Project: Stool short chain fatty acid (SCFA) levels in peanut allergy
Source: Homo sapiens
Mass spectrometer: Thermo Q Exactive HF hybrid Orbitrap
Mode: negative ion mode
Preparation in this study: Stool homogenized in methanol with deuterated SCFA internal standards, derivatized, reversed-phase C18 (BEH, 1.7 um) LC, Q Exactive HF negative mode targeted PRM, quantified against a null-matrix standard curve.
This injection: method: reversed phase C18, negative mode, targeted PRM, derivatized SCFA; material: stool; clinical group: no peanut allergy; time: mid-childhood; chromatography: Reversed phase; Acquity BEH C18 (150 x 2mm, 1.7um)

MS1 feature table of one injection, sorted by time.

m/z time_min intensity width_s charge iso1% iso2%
363.9885 9.56 3.7e4 7 - - -
205.9356 9.57 4.6e4 7 - - -
329.2339 9.57 3.6e4 3 - - -
256.0730 9.57 1.5e5 3 1 14 -
250.9269 9.58 4.8e4 5 - - -
226.9974 9.59 3.7e4 2 - - -
252.9241 9.59 3.2e4 4 - - -
157.0111 9.59 6.5e4 17 - - -
215.8684 9.62 5.7e4 8 - - -
226.9974 9.63 3.5e4 2 - - -
203.9365 9.66 4.5e4 21 - - -
226.9973 9.66 3.7e4 1 - - -
437.2764 9.69 5.7e4 14 1 28 -
318.0928 9.69 4.9e4 3 1 13 -
226.9974 9.69 3.5e4 5 - - -
205.9357 9.71 4.4e4 8 - - -
192.0411 9.75 8.1e4 4 - - -
215.8684 9.77 6.1e4 28 - - -
181.9760 9.77 3.5e4 3 - - -
222.0520 9.78 4.7e4 3 1 13 -
171.9802 9.83 3.1e5 3 1 7 32
170.9437 9.83 6.2e4 73 - - -
205.9357 9.83 4.1e4 16 - - -
270.0889 9.88 3.3e5 3 1 16 -
333.0847 9.88 5.9e4 3 1 14 -
157.0111 9.89 5.6e4 5 - - -
226.9974 9.89 3.6e4 10 - - -
157.0111 9.95 5.9e4 8 - - -
328.1308 9.97 6.7e4 3 1 19 -
391.1268 9.97 3.8e4 3 1 23 -
374.1364 9.98 4.6e4 3 1 20 -
229.1446 9.98 7.6e4 3 1 13 -
188.9511 10.04 3.7e4 11 - - -
226.9974 10.05 3.5e4 3 - - -
210.0962 10.06 3.1e4 4 - - -
215.9301 10.08 2.9e4 3 - - -
443.0965 10.08 5.4e4 3 1 23 -
305.1188 10.09 3.8e4 2 1 23 -
330.0850 10.10 3.9e4 3 1 14 -
164.0459 10.11 9.2e5 3 1 7 -
210.0518 10.11 8.5e4 3 1 9 -
200.0229 10.11 4.8e4 3 - - -
205.9356 10.11 4.1e4 3 - - -
379.0804 10.14 1.1e5 3 1 20 -
181.9760 10.15 4.0e4 46 - - -
226.9974 10.15 3.5e4 5 - - -
205.9357 10.18 4.0e4 6 - - -
215.8684 10.18 4.8e4 14 - - -
226.9974 10.18 3.4e4 1 - - -
178.9485 10.19 5.0e4 6 - - -
206.0570 10.22 3.5e4 3 1 15 -
226.9974 10.22 3.1e4 3 - - -
166.0503 10.23 3.4e4 21 - - -
226.9973 10.25 2.9e4 1 - - -
216.9658 10.27 1.5e6 3 1 6 32
318.0928 10.28 3.0e4 3 1 14 -
305.0825 10.29 3.6e4 3 1 22 -
178.9485 10.30 5.0e4 18 - - -
323.1155 10.31 2.9e4 3 1 20 -
226.9974 10.34 3.1e4 3 - - -
226.9974 10.39 3.2e4 9 - - -
205.9357 10.40 4.0e4 40 - - -
157.0111 10.43 5.9e4 26 - - -
334.1213 10.45 4.2e4 3 1 21 -
226.9974 10.55 3.0e4 3 - - -
215.8684 10.55 5.1e4 13 - - -
203.9366 10.62 4.6e4 47 - - -
495.3186 10.62 3.7e4 13 1 26 -
284.1046 10.66 5.1e4 3 1 16 -
226.9974 10.67 2.9e4 7 - - -
261.1892 10.68 4.5e4 3 1 14 -
226.9974 10.70 2.9e4 3 - - -
208.0726 10.72 6.6e4 3 1 11 -
250.1200 10.76 3.0e5 3 1 14 -
313.1160 10.76 3.3e4 3 1 15 -
216.9657 10.79 1.7e5 3 1 7 33
170.9437 10.79 5.6e4 1 - - -
199.0762 10.79 7.8e4 3 1 14 -
226.9974 10.81 3.0e4 6 - - -
170.9437 10.82 5.7e4 3 - - -
236.0678 10.85 8.6e4 3 1 11 -
193.0867 10.85 5.6e4 4 - - -
447.1353 10.86 5.4e4 3 1 24 -
170.9437 10.89 5.9e4 6 - - -
226.9974 10.90 3.6e4 7 - - -
243.1604 10.92 9.4e4 3 1 14 -
335.0528 10.94 5.2e4 3 1 17 -
206.0570 10.97 7.4e4 2 1 12 -
